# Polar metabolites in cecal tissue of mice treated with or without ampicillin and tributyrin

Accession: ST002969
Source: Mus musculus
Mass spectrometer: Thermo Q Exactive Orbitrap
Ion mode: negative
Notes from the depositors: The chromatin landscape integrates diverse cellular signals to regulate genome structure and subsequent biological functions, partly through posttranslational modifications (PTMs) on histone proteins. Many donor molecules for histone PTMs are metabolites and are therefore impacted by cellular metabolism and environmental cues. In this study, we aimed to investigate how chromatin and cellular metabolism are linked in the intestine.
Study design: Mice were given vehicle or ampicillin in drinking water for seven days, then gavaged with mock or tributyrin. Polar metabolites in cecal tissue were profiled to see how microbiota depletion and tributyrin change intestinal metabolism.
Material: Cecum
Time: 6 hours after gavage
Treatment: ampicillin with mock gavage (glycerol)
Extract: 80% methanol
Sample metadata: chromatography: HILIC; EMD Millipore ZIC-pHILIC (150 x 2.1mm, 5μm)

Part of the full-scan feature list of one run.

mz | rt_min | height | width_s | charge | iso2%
157.037 | 11.83 | 1.1e6 | 23 | 1 | -
119.035 | 11.86 | 4.7e5 | 14 | 1 | -
189.040 | 11.93 | 2.9e6 | 14 | 1 | 1
124.991 | 11.96 | 3.0e6 | 14 | 1 | 5
106.041 | 11.99 | 7.1e5 | 12 | 1 | -
181.072 | 12.12 | 5.8e6 | 21 | 1 | 1
371.136 | 12.16 | 1.4e6 | 17 | 1 | 3
180.067 | 12.16 | 1.2e6 | 16 | - | -
75.009 | 12.22 | 4.8e5 | 144 | 1 | -
137.036 | 12.28 | 4.8e5 | 17 | 1 | -
106.041 | 12.32 | 5.9e5 | 19 | 1 | -
149.045 | 12.35 | 3.0e6 | 31 | - | -
112.986 | 12.51 | 1.2e6 | 103 | 1 | -
105.019 | 12.90 | 8.7e5 | 17 | 1 | -
179.056 | 12.96 | 1.6e6 | 21 | 1 | -
302.101 | 13.02 | 4.0e6 | 17 | 1 | 2
242.080 | 13.02 | 1.3e6 | 17 | 1 | -
165.040 | 13.02 | 8.9e5 | 19 | 1 | 1
106.041 | 13.06 | 6.4e5 | 7 | 1 | -
387.165 | 13.09 | 4.4e5 | 15 | 1 | -
209.067 | 13.15 | 5.8e5 | 15 | 1 | -
88.040 | 13.18 | 3.5e7 | 19 | 1 | -
130.062 | 13.18 | 1.3e7 | 17 | 1 | -
112.052 | 13.18 | 4.6e5 | 23 | - | -
283.113 | 13.28 | 3.8e5 | 23 | - | -
290.088 | 13.31 | 6.1e5 | 15 | 1 | -
129.019 | 13.40 | 2.3e6 | 82 | 1 | -
147.030 | 13.40 | 1.1e6 | 65 | 1 | 2
287.052 | 13.40 | 5.6e5 | 13 | 1 | -
142.999 | 13.40 | 5.1e5 | 17 | 1 | -
118.051 | 13.43 | 1.6e7 | 15 | 1 | 1
163.025 | 13.43 | 2.6e6 | 15 | 1 | 19
103.004 | 13.43 | 1.4e6 | 15 | 1 | -
74.025 | 13.43 | 8.4e5 | 15 | 1 | -
123.061 | 13.43 | 7.2e5 | 13 | - | -
138.020 | 13.43 | 6.9e5 | 19 | 1 | -
72.009 | 13.43 | 4.8e5 | 15 | - | -
85.030 | 13.43 | 4.6e5 | 82 | 1 | -
78.919 | 13.47 | 5.3e5 | 8 | - | -
191.056 | 13.53 | 6.3e6 | 13 | 1 | 1
165.040 | 13.53 | 1.4e6 | 29 | 1 | -
154.062 | 13.56 | 2.9e6 | 25 | 1 | -
80.917 | 13.56 | 7.7e5 | 19 | - | -
106.041 | 13.56 | 7.2e5 | 12 | - | -
78.919 | 13.56 | 7.1e5 | 15 | - | -
135.030 | 13.59 | 1.2e7 | 19 | 1 | 1
245.043 | 13.63 | 2.1e6 | 13 | 1 | 2
174.829 | 13.75 | 5.0e5 | 13 | - | -
167.021 | 13.79 | 9.8e6 | 15 | 1 | -
170.833 | 13.79 | 2.2e6 | 13 | 1 | 52
168.836 | 13.79 | 1.4e6 | 13 | - | -
335.049 | 13.79 | 6.5e5 | 11 | 1 | -
226.996 | 13.82 | 7.1e6 | 17 | 1 | 34
179.056 | 13.82 | 6.5e6 | 15 | 1 | 1
96.970 | 13.82 | 6.5e6 | 21 | 1 | 37
99.009 | 13.82 | 8.9e5 | 21 | 1 | -
226.012 | 13.82 | 5.3e5 | 17 | - | -
117.019 | 13.82 | 5.1e5 | 21 | 1 | -
111.009 | 13.82 | 4.5e5 | 19 | - | -
173.009 | 13.85 | 1.5e6 | 19 | 1 | 2
208.986 | 13.85 | 9.6e5 | 21 | 1 | 31
106.041 | 13.85 | 6.5e5 | 6 | - | -
71.014 | 13.85 | 4.7e5 | 21 | - | -
59.014 | 13.85 | 4.4e5 | 19 | - | -
292.036 | 13.88 | 7.8e5 | 11 | 1 | 5
320.092 | 13.88 | 4.2e5 | 13 | - | -
466.124 | 13.89 | 1.1e6 | 11 | 1 | 3
145.014 | 13.91 | 2.0e6 | 19 | 1 | -
308.099 | 13.95 | 4.4e5 | 15 | 1 | -
480.139 | 13.95 | 5.6e5 | 15 | 1 | 3
749.081 | 13.95 | 4.8e5 | 29 | 1 | 29
874.096 | 13.98 | 4.1e5 | 27 | - | -
197.808 | 14.01 | 2.6e6 | 8 | - | -
195.811 | 14.01 | 1.8e6 | 15 | - | -
199.805 | 14.01 | 1.3e6 | 8 | - | -
160.842 | 14.01 | 4.3e5 | 23 | - | -
73.004 | 14.01 | 4.2e5 | 11 | - | -
125.007 | 14.07 | 1.2e6 | 19 | - | -
242.034 | 14.07 | 6.8e5 | 17 | 1 | -
73.004 | 14.07 | 4.7e5 | 17 | - | -
499.052 | 14.08 | 1.1e6 | 25 | 1 | 17
124.007 | 14.10 | 1.4e8 | 19 | 1 | 4
249.022 | 14.10 | 5.5e6 | 17 | 1 | 9
79.957 | 14.10 | 2.0e6 | 19 | - | -
125.004 | 14.10 | 5.2e5 | 19 | - | -
167.997 | 14.10 | 5.2e5 | 19 | - | -
624.066 | 14.11 | 4.4e5 | 29 | 1 | 23
145.062 | 14.14 | 7.6e6 | 17 | 1 | -
195.051 | 14.23 | 4.0e6 | 17 | 1 | 1
165.040 | 14.39 | 2.4e6 | 15 | 1 | 1
226.996 | 14.39 | 6.7e5 | 15 | 1 | 35
106.041 | 14.39 | 6.5e5 | 19 | 1 | -
131.046 | 14.45 | 2.8e6 | 14 | 1 | 1
173.009 | 14.45 | 7.3e5 | 21 | 1 | -
128.010 | 14.45 | 7.1e5 | 47 | - | -
74.025 | 14.45 | 6.6e5 | 23 | 1 | -
101.024 | 14.45 | 5.0e5 | 38 | - | -
112.052 | 14.45 | 4.5e5 | 105 | - | -
111.009 | 14.45 | 4.4e5 | 34 | - | -
113.036 | 14.45 | 4.4e5 | 14 | 1 | -
165.019 | 14.49 | 7.0e5 | 50 | 1 | -
664.118 | 14.65 | 1.7e6 | 13 | 1 | 6
462.092 | 14.65 | 5.9e5 | 15 | 1 | 4
195.051 | 14.68 | 6.2e6 | 19 | 1 | 1
540.054 | 14.68 | 3.8e6 | 17 | 1 | 4
662.102 | 14.68 | 3.8e6 | 17 | 1 | -
214.048 | 14.71 | 4.2e6 | 15 | 1 | 1
561.112 | 14.71 | 7.1e5 | 13 | 1 | 4
104.035 | 14.74 | 4.1e6 | 21 | 1 | -
346.056 | 14.77 | 3.4e6 | 15 | 1 | 2
174.088 | 14.77 | 1.4e6 | 17 | 1 | -
174.017 | 14.77 | 8.5e5 | 26 | - | -
693.119 | 14.77 | 9.4e5 | 11 | 1 | 6
131.083 | 14.80 | 8.0e5 | 17 | 1 | -
379.069 | 14.80 | 6.5e5 | 23 | 1 | -
522.088 | 14.81 | 1.3e6 | 11 | 1 | 4
106.041 | 14.86 | 5.1e5 | 17 | - | -
175.025 | 14.89 | 3.4e7 | 17 | 1 | 1
115.004 | 14.89 | 1.2e6 | 17 | 1 | -
71.014 | 14.89 | 3.9e5 | 48 | - | -
653.140 | 14.90 | 9.1e5 | 11 | 1 | 7
359.043 | 14.93 | 2.7e6 | 13 | 1 | 3
358.046 | 14.93 | 7.1e5 | 13 | - | -
201.021 | 14.93 | 6.1e5 | 17 | 1 | -
306.076 | 14.99 | 1.6e7 | 17 | 1 | 4
613.161 | 15.00 | 6.2e5 | 13 | 1 | 10
635.144 | 15.00 | 4.5e5 | 13 | 1 | 7
106.041 | 15.05 | 5.4e5 | 6 | - | -
228.064 | 15.15 | 1.6e6 | 19 | 1 | -
168.043 | 15.15 | 1.2e6 | 19 | 1 | -
128.010 | 15.15 | 3.9e5 | 25 | - | -
110.985 | 15.21 | 9.3e5 | 17 | - | -
78.959 | 15.21 | 6.8e5 | 19 | - | -
262.057 | 15.28 | 7.6e5 | 13 | 1 | -
146.046 | 15.31 | 6.0e7 | 15 | 1 | 1
128.035 | 15.31 | 4.8e6 | 19 | 1 | 1
102.056 | 15.31 | 2.1e6 | 15 | 1 | -
152.060 | 15.31 | 5.9e5 | 15 | - | -
188.056 | 15.34 | 1.2e6 | 13 | 1 | -
161.045 | 15.34 | 4.1e5 | 19 | - | -
111.009 | 15.41 | 4.3e5 | 36 | - | -
243.062 | 15.41 | 4.3e5 | 15 | 1 | -
87.009 | 15.44 | 1.4e6 | 55 | - | -
106.041 | 15.44 | 5.4e5 | 11 | - | -
367.105 | 15.44 | 4.0e5 | 11 | 1 | -
650.215 | 15.44 | 1.5e6 | 9 | 1 | 8
129.019 | 15.47 | 1.8e6 | 53 | - | -
225.061 | 15.50 | 3.1e6 | 17 | 1 | -
179.056 | 15.50 | 7.3e5 | 19 | 1 | -
549.167 | 15.57 | 4.7e6 | 15 | 1 | 6
636.199 | 15.57 | 3.1e6 | 13 | 1 | 7
503.162 | 15.57 | 2.3e6 | 15 | 1 | 5
132.030 | 15.59 | 1.9e7 | 15 | 1 | 1
88.040 | 15.59 | 1.2e6 | 17 | 1 | -
137.041 | 15.59 | 8.9e5 | 15 | - | -
115.004 | 15.59 | 3.9e5 | 15 | 1 | -
695.189 | 15.60 | 7.8e5 | 17 | 1 | 8
273.007 | 15.62 | 3.7e6 | 19 | 1 | 2
174.041 | 15.65 | 4.8e6 | 13 | 1 | 1
111.009 | 15.65 | 3.8e5 | 9 | 1 | -
147.030 | 15.69 | 2.7e6 | 50 | 1 | -
191.020 | 15.72 | 2.3e6 | 111 | 1 | -
675.176 | 15.72 | 5.6e5 | 11 | 1 | 8
85.030 | 15.75 | 3.9e5 | 55 | 1 | -
209.030 | 15.81 | 5.0e5 | 46 | 1 | -
171.006 | 15.85 | 9.9e6 | 16 | 1 | -
343.020 | 15.85 | 1.6e6 | 12 | 1 | 4
78.959 | 15.85 | 7.8e5 | 14 | - | -
363.033 | 15.85 | 7.6e5 | 16 | 1 | 4
381.044 | 15.85 | 3.9e5 | 16 | 1 | 11
298.024 | 15.91 | 6.5e5 | 21 | 1 | 5
558.064 | 15.92 | 1.5e6 | 16 | 1 | 4
495.043 | 15.92 | 7.1e5 | 12 | 1 | 4
323.028 | 15.94 | 5.4e5 | 14 | 1 | 3
426.022 | 16.04 | 4.1e5 | 17 | 1 | 3
259.013 | 16.11 | 5.1e5 | 29 | - | -
96.970 | 16.14 | 2.8e6 | 17 | - | -
632.100 | 16.14 | 4.2e5 | 11 | 1 | 5
133.014 | 16.17 | 7.3e6 | 15 | 1 | 1
78.959 | 16.17 | 4.1e6 | 17 | - | -
210.028 | 16.17 | 4.0e6 | 15 | 1 | 1
192.018 | 16.17 | 7.8e5 | 15 | - | -
606.074 | 16.18 | 1.0e7 | 15 | 1 | 5
117.019 | 16.20 | 1.7e7 | 15 | 1 | 1
73.029 | 16.20 | 1.4e6 | 15 | 1 | -
106.041 | 16.20 | 4.9e5 | 13 | 1 | -
99.009 | 16.20 | 4.8e5 | 17 | - | -
448.113 | 16.21 | 4.8e5 | 29 | 1 | 3
242.997 | 16.23 | 6.6e5 | 19 | 1 | 4
613.140 | 16.24 | 2.1e6 | 15 | 1 | 6
558.076 | 16.24 | 5.0e5 | 11 | 1 | 4
112.040 | 16.26 | 1.8e6 | 23 | 1 | -
103.004 | 16.26 | 1.5e6 | 19 | 1 | -
347.040 | 16.26 | 1.1e6 | 15 | 1 | 2
112.052 | 16.26 | 7.3e5 | 59 | 1 | -
59.014 | 16.30 | 4.5e5 | 19 | - | -
190.018 | 16.30 | 4.5e5 | 21 | - | -
140.012 | 16.33 | 3.0e6 | 25 | 1 | 1
147.030 | 16.36 | 2.9e6 | 16 | 1 | 1
193.035 | 16.46 | 8.9e5 | 16 | 1 | 1
